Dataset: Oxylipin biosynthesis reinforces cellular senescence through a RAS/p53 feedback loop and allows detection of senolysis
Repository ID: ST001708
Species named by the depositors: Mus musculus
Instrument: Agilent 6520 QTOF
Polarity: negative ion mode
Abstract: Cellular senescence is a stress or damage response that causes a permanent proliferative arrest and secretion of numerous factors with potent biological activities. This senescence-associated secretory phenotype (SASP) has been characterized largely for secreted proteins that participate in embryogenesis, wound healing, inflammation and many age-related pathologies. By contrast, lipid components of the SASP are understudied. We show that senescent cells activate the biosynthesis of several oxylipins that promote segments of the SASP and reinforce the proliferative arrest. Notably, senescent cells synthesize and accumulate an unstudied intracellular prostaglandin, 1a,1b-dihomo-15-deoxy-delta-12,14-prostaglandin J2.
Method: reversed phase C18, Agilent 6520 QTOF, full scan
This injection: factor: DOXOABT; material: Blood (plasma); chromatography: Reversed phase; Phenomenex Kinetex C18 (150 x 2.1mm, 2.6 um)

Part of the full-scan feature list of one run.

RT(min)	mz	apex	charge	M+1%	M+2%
13.96	321.205	3.7e3	-	-	-
14.00	213.150	5.3e3	-	-	-
14.00	520.910	4.6e3	-	-	-
14.25	395.244	1.2e4	1	23	-
14.25	509.238	9.7e3	1	30	-
14.35	141.017	6.5e3	-	-	-
14.35	256.082	6.5e3	-	-	-
14.37	430.974	4.4e3	-	-	-
14.40	384.936	6.7e3	-	-	-
14.43	175.112	1.7e4	1	15	-
14.47	219.102	2.3e4	-	-	-
14.47	277.061	5.0e3	1	17	-
14.50	255.079	4.7e4	-	-	-
14.50	257.077	1.6e4	1	14	-
14.57	167.143	3.9e3	-	-	-
14.60	416.022	2.7e4	1	12	-
14.60	239.129	1.7e4	-	-	-
14.60	211.133	8.8e3	-	-	-
14.62	154.063	4.2e3	-	-	-
14.65	445.200	7.7e3	-	-	-
14.67	195.139	1.2e4	1	17	-
14.75	285.151	3.4e3	-	-	-
14.81	499.173	1.3e4	-	-	-
14.84	110.984	5.2e3	-	-	-
14.86	157.123	2.1e4	1	10	-
14.96	154.973	2.0e4	-	-	-
15.01	474.221	3.2e4	-	-	-
15.06	473.218	1.1e5	-	-	-
15.06	475.224	6.5e3	-	-	-
15.11	185.191	5.1e4	-	-	-
15.11	257.175	2.0e4	1	16	-
15.11	537.340	5.2e3	1	36	-
15.11	393.153	3.7e3	-	-	-
15.12	183.175	7.6e4	1	13	-
15.12	393.371	4.6e3	1	30	-
15.14	205.159	5.5e3	-	-	-
15.14	83.012	4.3e3	-	-	-
15.16	229.181	2.2e4	1	17	-
15.16	186.194	6.8e3	-	-	-
15.16	171.138	6.0e3	-	-	-
15.21	620.167	5.3e3	-	-	-
15.26	337.203	7.0e3	-	-	-
15.29	80.966	3.0e4	-	-	-
15.31	321.174	4.1e4	1	22	6
15.31	249.150	1.2e4	-	-	-
15.31	335.222	3.4e3	-	-	-
15.34	317.211	3.5e3	1	24	-
15.38	311.167	3.4e3	-	-	-
15.46	226.978	4.6e3	-	-	-
15.46	313.183	3.5e3	1	19	-
15.51	257.176	4.6e3	-	-	-
15.53	256.236	3.5e3	-	-	-
15.66	413.198	3.9e3	-	-	-
15.73	1035.993	7.1e3	1	14	-
15.78	277.181	6.2e3	1	17	-
15.82	325.154	5.9e3	1	23	-
15.82	723.135	4.5e3	1	33	-
15.85	293.212	5.1e3	-	-	-
15.87	337.204	9.3e3	1	26	-
15.87	171.138	8.7e3	-	-	-
15.87	311.169	5.4e3	1	25	-
15.87	315.197	3.9e3	1	27	-
15.87	476.203	3.7e3	-	-	-
15.90	177.095	3.9e3	1	20	-
16.07	534.206	4.1e3	-	-	-
16.08	315.189	3.4e3	-	-	-
16.22	313.181	7.9e4	1	22	-
16.22	384.935	4.1e3	-	-	-
16.22	449.156	3.5e3	-	-	-
16.27	395.185	4.9e3	1	28	-
16.27	325.192	3.9e3	-	-	-
16.37	271.226	4.9e3	-	-	-
16.39	325.186	4.1e3	-	-	-
16.52	327.199	3.6e3	-	-	-
16.67	275.165	1.2e4	-	-	-
16.79	1035.993	7.0e3	-	-	-
16.81	281.246	4.3e3	-	-	-
16.83	325.238	1.3e4	1	22	-
16.84	317.211	3.8e3	-	-	-
16.88	433.313	4.3e3	-	-	-
17.03	269.212	7.5e3	1	17	-
17.06	136.992	5.5e3	-	-	-
17.08	233.155	1.8e5	-	-	-
17.08	247.170	1.3e4	1	18	-
17.13	234.158	3.0e4	1	12	-
17.13	381.230	4.2e3	-	-	-
17.18	199.170	4.1e3	-	-	-
17.18	327.199	3.4e3	1	27	-
17.20	1035.993	7.3e3	-	-	-
17.30	275.165	7.0e3	1	25	-
17.38	431.301	1.4e4	-	-	-
17.43	339.252	6.1e3	1	27	-
17.43	329.177	4.7e3	-	-	-
17.45	297.243	1.4e4	1	21	-
17.48	226.978	5.8e3	-	-	-
17.48	432.304	3.5e3	-	-	-
17.60	301.167	4.7e3	-	-	-
17.63	399.322	9.7e3	-	-	-
17.99	200.173	4.6e3	-	-	-
18.04	199.170	3.6e4	-	-	-
18.04	299.256	1.0e4	-	-	-
18.07	473.282	1.7e4	1	29	7
18.09	295.228	1.1e4	1	20	-
18.14	205.159	1.6e4	1	18	-
18.24	305.177	4.9e3	1	23	-
18.29	250.145	1.5e4	-	-	-
18.34	297.187	8.0e3	-	-	-
18.39	435.178	3.6e3	-	-	-
18.49	226.978	6.6e3	-	-	-
18.51	299.202	7.3e4	1	22	-
18.54	1035.993	8.2e3	-	-	-
18.54	381.207	4.5e3	1	33	-
18.76	297.243	1.5e4	1	21	23
18.83	972.287	4.0e4	1	59	59
18.88	976.286	5.4e3	1	34	15
18.90	311.202	1.7e4	1	26	-
18.90	314.220	1.3e4	-	-	-
18.95	313.217	5.6e4	-	-	-
19.05	285.208	5.2e3	-	-	-
19.08	99.009	4.9e3	-	-	-
19.40	601.253	4.3e3	-	-	-
19.42	301.217	3.0e4	1	24	-
19.47	177.095	3.4e3	-	-	-
19.54	309.187	3.9e3	-	-	-
19.81	226.979	6.7e3	-	-	-
19.89	807.991	4.6e3	-	-	-
19.96	799.009	8.8e3	-	-	-
20.06	228.205	8.1e3	-	-	-
20.16	227.201	4.8e4	-	-	-
20.28	409.331	6.3e3	1	28	-
20.51	391.296	2.2e4	-	-	-
20.51	1035.992	8.5e3	-	-	-
20.51	141.017	7.9e3	-	-	-
20.56	375.276	6.8e3	-	-	-
20.58	327.234	7.7e3	-	-	-
20.60	204.970	5.9e3	-	-	-
20.63	154.973	3.5e4	-	-	-
20.65	101.061	3.8e3	-	-	-
20.65	129.056	3.4e3	-	-	-
20.66	384.935	1.6e4	-	-	-
20.66	253.217	1.5e4	1	18	-
20.71	389.291	6.5e5	1	22	-
20.71	520.910	1.0e4	-	-	-
20.71	365.247	7.1e3	-	-	-
20.71	254.222	3.4e3	-	-	-
20.76	391.296	2.4e4	-	-	-
20.80	110.984	8.9e3	-	-	-
20.82	248.960	5.4e4	-	-	-
20.82	392.299	3.6e3	-	-	-
20.92	655.421	4.9e4	1	44	13
20.93	691.398	5.1e3	-	-	-
20.97	769.415	2.4e4	-	-	-
20.97	771.424	3.9e3	-	-	-
21.02	770.418	1.1e4	-	-	-
21.22	653.406	6.0e3	-	-	-
21.27	226.979	6.3e3	-	-	-
21.27	280.236	3.4e3	-	-	-
21.32	279.233	1.3e4	-	-	-
21.42	415.306	1.5e4	1	26	-
21.52	241.217	1.4e4	1	21	-
21.71	303.233	1.5e4	-	-	-
21.72	671.269	6.2e3	-	-	-
21.72	491.358	5.3e3	-	-	-
21.77	696.315	8.9e4	1	24	3
21.79	304.236	3.6e3	-	-	-
21.83	695.312	2.3e5	-	-	-
21.88	698.315	5.4e3	-	-	-
21.98	267.231	5.4e3	-	-	-
22.20	305.247	5.3e3	-	-	-
22.23	403.306	4.6e4	1	24	-
22.23	656.552	4.3e3	-	-	-
22.23	213.148	3.8e3	-	-	-
22.28	655.547	1.1e4	-	-	-
22.33	120.039	4.3e3	-	-	-
22.36	141.089	4.0e3	-	-	-
22.40	141.054	3.4e3	-	-	-
22.41	115.076	5.8e3	-	-	-
22.45	129.056	5.7e3	-	-	-
22.48	226.978	1.4e4	-	-	-
22.48	285.032	5.1e3	-	-	-
22.50	382.231	1.4e4	-	-	-
22.53	745.624	3.8e3	1	44	-
22.55	383.232	6.4e3	-	-	-
22.55	964.587	4.2e3	-	-	-
22.58	441.251	2.2e4	-	-	-
22.58	338.240	7.4e3	-	-	-
22.58	443.252	4.0e3	-	-	-
22.58	297.235	3.4e3	-	-	-
22.60	381.229	4.1e4	-	-	-
22.62	297.225	7.8e3	-	-	-
22.63	442.253	7.5e3	-	-	-
22.63	461.348	6.0e3	-	-	-
22.63	639.470	5.6e3	-	-	-
22.65	533.455	3.1e4	-	-	-
22.68	638.471	1.0e4	-	-	-
22.68	511.471	9.5e3	-	-	-
22.68	963.584	7.0e3	-	-	-
22.68	419.238	4.4e3	-	-	-
22.73	517.334	3.6e3	-	-	-
22.79	337.236	3.8e4	-	-	-
